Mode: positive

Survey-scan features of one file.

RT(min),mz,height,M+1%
1.75,141.957,6.6e1,-
1.76,127.037,1.6e1,-
1.77,143.033,1.3e1,-
1.78,121.063,2.8e1,-
1.78,166.057,4.5e1,-
1.78,124.048,3.3e1,-
1.78,121.059,2.0e1,-
1.78,313.565,1.3e1,-
1.79,130.048,3.7e1,-
1.79,130.966,3.2e1,-
1.80,323.083,5.2e1,-
1.80,556.120,2.7e1,-
1.80,538.123,2.5e1,-
1.80,645.154,2.0e1,-
1.80,186.966,1.9e1,-
1.80,427.100,1.7e1,-
1.81,322.578,5.2e1,-
1.81,128.952,3.8e1,-
1.81,298.050,1.2e1,-
1.81,292.005,1.0e1,-
1.82,278.567,3.1e1,-
1.83,158.959,6.0e1,-
1.83,113.032,4.8e1,-
1.83,143.956,1.6e1,-
1.86,137.073,2.4e1,-
1.88,119.048,3.9e1,-
1.88,229.155,3.2e1,-
1.88,666.070,2.8e1,-
1.89,152.053,6.0e1,-
1.89,471.037,1.5e1,-
1.89,304.160,1.0e1,-
1.89,217.950,4.8e1,-
1.89,269.156,4.7e1,-
1.89,189.953,4.2e1,-
1.89,484.118,4.1e1,-
1.89,213.978,2.9e1,-
1.91,113.962,4.1e1,-
1.92,141.958,5.0e1,-
1.94,113.966,3.6e1,-
1.96,121.062,1.3e1,-
1.99,219.133,1.8e1,-
2.00,114.971,1.3e1,-
2.01,128.951,4.2e1,-
2.04,116.070,2.5e1,-
2.04,288.200,1.1e1,-
2.07,186.074,1.4e1,-
2.08,128.947,3.2e1,-
2.09,145.922,1.4e1,-
2.10,130.963,3.7e1,-
2.11,186.955,3.4e1,-
2.11,114.973,1.2e1,-
2.11,334.151,4.4e1,-
2.11,111.020,1.5e1,-
2.12,112.960,1.1e1,-
2.15,111.017,1.3e1,-
2.20,113.963,5.2e1,-
2.20,128.952,5.1e1,-
2.21,568.138,2.1e1,-
2.21,111.023,1.4e1,-
2.22,186.958,2.7e1,-
2.22,141.958,5.5e1,13
2.23,269.111,1.7e1,-
2.26,111.017,1.7e1,-
2.31,140.045,1.3e1,-
2.33,114.971,1.4e1,-
2.37,215.136,1.6e1,-
2.39,117.938,1.5e1,-
2.42,111.021,1.8e1,-
2.42,115.969,1.1e1,-
2.43,143.954,1.0e1,-
2.44,143.065,5.1e1,-
2.44,186.955,2.6e1,-
2.44,121.083,1.2e1,-
2.45,169.050,3.7e1,-
2.48,113.964,5.3e1,-
2.48,145.931,1.7e1,-
2.50,286.181,1.5e1,-
2.50,116.067,1.3e1,-
2.52,189.954,4.6e1,-
2.52,215.137,1.2e1,-
2.55,149.058,6.5e1,-
2.55,103.053,6.2e1,-
2.55,107.050,2.9e1,-
2.59,179.069,3.3e1,-
2.60,137.057,3.4e1,-
2.60,311.112,3.1e1,-
2.60,141.957,4.5e1,-
2.60,126.958,1.0e1,-
2.64,384.114,6.3e1,-
2.65,132.101,1.4e1,-
2.67,195.119,3.1e1,-
2.70,166.080,1.4e1,-
2.71,186.955,3.4e1,-
2.74,128.950,5.7e1,-
2.74,251.064,2.5e1,-
2.79,112.961,1.4e1,-
2.80,130.965,5.3e1,-
2.80,169.970,1.2e1,-
2.82,145.926,1.7e1,-
2.87,186.955,3.3e1,-
2.87,157.088,1.5e1,-
2.87,169.981,1.1e1,-
2.89,112.955,1.2e1,-
2.90,141.957,4.5e1,-
2.91,128.952,4.9e1,-
2.93,157.083,1.0e1,-
2.93,229.153,1.5e1,-
2.99,111.018,2.6e1,-
2.99,157.076,1.2e1,-
3.00,114.968,1.6e1,-
3.01,186.952,3.6e1,-
3.01,143.952,1.2e1,-
3.04,239.143,5.0e1,-
3.04,348.050,2.0e1,-
3.06,156.960,1.1e1,-
3.08,114.972,1.1e1,-
3.09,158.004,1.5e1,-
3.09,115.963,1.5e1,-
3.09,112.015,1.1e1,-
3.13,135.100,3.1e1,-
3.13,117.088,1.0e1,-
3.15,229.154,5.2e1,-
3.16,323.168,1.6e1,-
3.18,128.951,4.7e1,-
3.20,623.205,1.1e1,-
3.20,146.058,4.5e1,-
3.20,141.957,3.8e1,-
3.20,130.061,1.6e1,-
3.23,113.056,1.1e1,-
3.24,307.169,6.7e1,-
3.24,143.956,1.1e1,-
3.25,111.019,2.3e1,-
3.27,158.000,1.3e1,-
3.27,114.969,1.2e1,-
3.28,130.965,4.9e1,-
3.31,112.955,1.0e1,-
3.31,374.216,1.8e1,-
3.32,100.508,1.3e1,-
3.33,141.957,3.7e1,-
3.34,305.155,4.8e1,-
3.37,209.151,1.0e1,-
3.37,111.980,1.3e1,-
3.41,128.952,5.6e1,-
3.42,145.932,1.9e1,-
3.42,236.091,1.4e1,-
3.42,113.963,6.5e1,-
3.42,112.014,1.4e1,-
3.47,307.177,2.5e1,-
3.47,111.984,1.4e1,-
3.52,611.157,6.4e1,-
3.53,141.958,3.5e1,-
3.55,334.039,2.8e1,-
3.56,347.126,4.6e1,-
3.56,145.932,1.2e1,-
3.57,743.190,2.3e1,-
3.58,157.998,1.3e1,-
3.59,293.123,1.2e1,-
3.60,680.062,4.9e1,-
3.61,327.203,5.5e1,-
3.61,681.063,3.9e1,-
3.61,318.031,1.6e1,-
3.61,607.097,1.2e1,-
3.61,110.014,1.0e1,-
3.62,579.128,6.0e1,-
3.64,158.004,1.7e1,-
3.66,128.949,5.0e1,-
3.66,169.976,1.2e1,-
3.67,449.103,5.6e1,37
3.68,141.958,3.5e1,-
3.68,349.255,1.0e1,-
3.69,159.968,1.0e1,-
3.70,773.202,2.1e1,-
3.70,111.978,1.2e1,-
3.70,147.048,1.0e1,-
3.71,243.046,4.3e1,-
3.71,112.960,1.5e1,-
3.71,774.218,1.1e1,-
3.71,100.507,1.1e1,-
3.73,744.204,1.2e1,-
3.76,145.931,1.7e1,-
3.77,744.176,1.4e1,-
3.77,112.018,1.0e1,-
3.79,111.983,1.7e1,-
3.80,596.159,3.7e1,-
3.81,338.539,2.6e1,-
3.81,1742.435,2.5e1,-
3.81,683.070,1.9e1,-
3.81,924.628,1.6e1,-
3.82,339.042,2.0e1,-
3.82,177.051,1.8e1,-
3.84,186.956,3.2e1,-
3.85,388.247,2.9e1,-
3.85,186.953,2.6e1,-
3.86,607.598,4.4e1,-
3.86,608.588,3.8e1,-
3.86,585.148,3.3e1,-
3.86,1795.305,1.7e1,-
3.86,635.064,6.1e1,-
3.86,680.053,4.7e1,-
3.86,609.097,3.7e1,-
3.86,431.272,1.6e1,-
3.88,422.156,3.2e1,-
3.88,374.068,2.3e1,-
3.90,141.086,1.3e1,-
3.92,615.142,4.2e1,-
3.92,334.030,1.5e1,-
3.93,1243.287,2.8e1,-
3.94,1276.217,4.9e1,-
3.94,669.059,1.4e1,-
3.95,609.144,6.2e1,-
3.95,169.981,1.0e1,-
3.97,349.140,1.2e1,-
3.97,130.967,5.0e1,-
3.97,114.971,1.3e1,-
4.01,128.950,4.5e1,-
4.01,147.045,1.0e1,-
4.03,186.957,3.2e1,-
4.03,159.959,1.0e1,-
4.03,112.009,1.3e1,-
4.06,432.274,3.3e1,-
4.06,111.981,1.5e1,-
4.07,330.548,1.9e1,-
4.08,956.124,5.6e1,-
4.08,1294.182,3.1e1,-
4.08,481.980,2.5e1,-
4.09,787.212,4.9e1,-
4.10,293.065,4.8e1,-
4.11,304.163,1.8e1,-
4.11,156.969,1.0e1,-
4.12,128.953,4.5e1,-
4.13,151.039,2.5e1,-
4.13,447.091,2.4e1,-
4.14,431.093,4.6e1,-
4.14,159.104,2.0e1,-
4.15,171.994,1.1e1,-
4.16,603.103,2.2e1,-
4.16,110.015,1.4e1,-
4.17,330.547,4.4e1,-
4.17,610.259,4.0e1,-
4.17,310.037,2.7e1,-
4.17,901.119,1.8e1,56
4.18,548.150,5.6e1,-
4.19,100.505,1.1e1,-
4.19,181.049,3.3e1,-
4.19,708.061,1.2e1,-
4.22,112.014,1.7e1,-
4.22,177.054,1.3e1,-
4.23,128.951,5.3e1,-
4.23,112.955,1.5e1,-
4.24,141.959,3.7e1,-
4.24,655.167,1.1e1,-
4.25,610.249,5.5e1,-
4.25,145.927,1.4e1,-
4.25,453.152,2.3e1,-
4.25,115.963,1.9e1,-
4.26,130.965,5.1e1,-
4.26,110.022,1.3e1,-
4.27,114.972,1.3e1,-
4.29,449.107,5.9e1,-
4.29,1211.302,4.1e1,-
4.29,691.082,1.3e1,-
4.30,540.600,1.1e1,-
4.30,111.981,1.8e1,-
4.31,529.036,4.3e1,-
4.31,552.301,2.2e1,-
4.33,338.087,2.3e1,-
4.33,577.156,2.3e1,-
4.34,553.232,2.7e1,-
4.34,158.001,1.6e1,-
4.35,186.959,3.4e1,-
4.36,137.059,2.8e1,-
4.36,579.163,1.5e1,-
4.37,612.161,1.8e1,-
4.37,159.962,1.0e1,-
4.39,105.032,4.7e1,-
4.39,130.966,4.6e1,-
4.39,197.078,3.9e1,-
4.39,536.225,3.8e1,-
4.39,780.174,3.4e1,-
4.40,179.069,6.6e1,-
4.40,141.959,3.6e1,-
4.40,1514.369,1.7e1,-
4.40,1182.195,1.5e1,-
4.40,799.128,1.2e1,-
4.41,755.163,4.4e1,-
4.41,235.177,4.0e1,-
4.41,112.954,1.7e1,-
4.42,1627.295,2.0e1,-
4.42,683.086,1.5e1,-
4.43,819.178,6.7e1,-
4.43,791.184,6.3e1,-
4.43,1465.290,4.2e1,-
4.43,842.107,2.9e1,-
4.44,651.621,2.5e1,-
4.44,340.037,2.5e1,-
4.44,678.584,1.9e1,-
4.44,339.070,1.7e1,-
4.44,422.056,1.4e1,-
4.45,802.175,2.6e1,-
4.46,577.142,1.6e1,-
4.46,449.121,1.0e1,-
4.46,579.166,3.5e1,-
4.47,157.996,1.7e1,-
4.47,156.965,1.3e1,-
4.48,141.962,3.6e1,-
4.49,130.964,5.4e1,-
4.50,628.181,1.6e1,-
4.51,593.160,1.7e1,-
4.51,496.212,1.6e1,-
4.51,360.197,1.1e1,-
4.52,626.179,6.4e1,-
4.52,771.183,2.8e1,-
4.52,112.957,1.8e1,-
4.52,159.970,1.3e1,-
4.52,757.200,3.3e1,-
4.54,186.955,4.2e1,-
4.54,653.115,2.8e1,-
4.54,145.926,1.5e1,-
4.55,279.169,4.4e1,-
4.56,141.958,4.4e1,-
4.56,577.146,2.8e1,-
4.57,112.012,1.9e1,-
4.57,455.087,1.5e1,-
4.57,130.965,6.5e1,-
4.57,111.017,3.9e1,-
4.59,788.213,3.4e1,-
4.60,110.017,1.7e1,-
4.60,114.966,1.6e1,-
4.61,100.508,1.1e1,-
4.62,581.155,2.8e1,-
4.63,145.925,1.0e1,-
4.63,437.981,2.4e1,-
4.64,401.131,1.0e1,-
4.65,115.966,1.7e1,-
4.65,137.063,1.6e1,-
4.66,578.193,5.1e1,-
4.66,358.137,4.9e1,-
4.66,141.957,2.8e1,-
4.66,369.110,1.1e1,-
4.66,359.148,1.0e1,-
4.67,520.190,5.8e1,-
4.67,543.173,4.9e1,49
4.67,597.142,1.4e1,-
4.68,468.225,4.8e1,-
4.68,156.965,1.2e1,-
4.68,158.006,1.4e1,-
4.68,597.127,1.2e1,-
4.70,313.144,1.3e1,-
4.70,112.957,1.2e1,-
4.71,447.125,1.7e1,-
4.72,316.036,1.3e1,-
4.73,141.960,4.4e1,-
4.74,577.145,2.9e1,-
4.74,111.983,2.0e1,-
4.76,655.184,4.4e1,-
4.77,112.015,1.8e1,-
4.79,186.954,4.0e1,-
4.79,128.951,5.7e1,-
4.79,169.987,1.6e1,-
4.80,112.953,1.2e1,-
4.82,577.153,3.5e1,-
4.85,111.980,1.6e1,-
4.85,428.567,1.3e1,-
4.85,159.958,1.3e1,-
4.85,858.151,1.0e1,-
4.85,147.043,4.2e1,-
4.86,177.051,5.5e1,-
4.86,1625.338,4.3e1,-
4.86,1624.312,4.0e1,-
4.87,1541.394,4.8e1,-
4.87,856.139,4.2e1,-
4.87,775.511,2.9e1,-
4.87,815.173,2.8e1,-
4.87,812.659,2.7e1,78
4.88,813.174,3.6e1,-
4.88,814.166,2.3e1,-
4.89,1595.299,6.2e1,-
4.89,827.123,4.5e1,-
4.89,1594.340,4.2e1,-
4.89,770.208,4.2e1,-
4.89,648.065,3.3e1,-
4.89,809.141,2.5e1,-
4.90,648.080,3.1e1,-
4.90,414.064,2.4e1,-
4.90,777.000,1.7e1,-
4.90,110.015,1.2e1,-
4.90,412.559,1.1e1,-
4.90,433.094,1.1e1,-
4.90,413.059,3.4e1,-
4.91,626.285,6.0e1,-
4.91,467.236,1.8e1,-
4.92,657.183,2.2e1,-
4.93,112.016,2.0e1,-
4.94,154.989,1.1e1,-
4.95,410.218,2.0e1,-
4.96,100.507,1.2e1,-
4.97,112.962,1.1e1,-
4.99,182.189,5.2e1,-
4.99,577.152,5.1e1,-
4.99,141.957,3.8e1,-
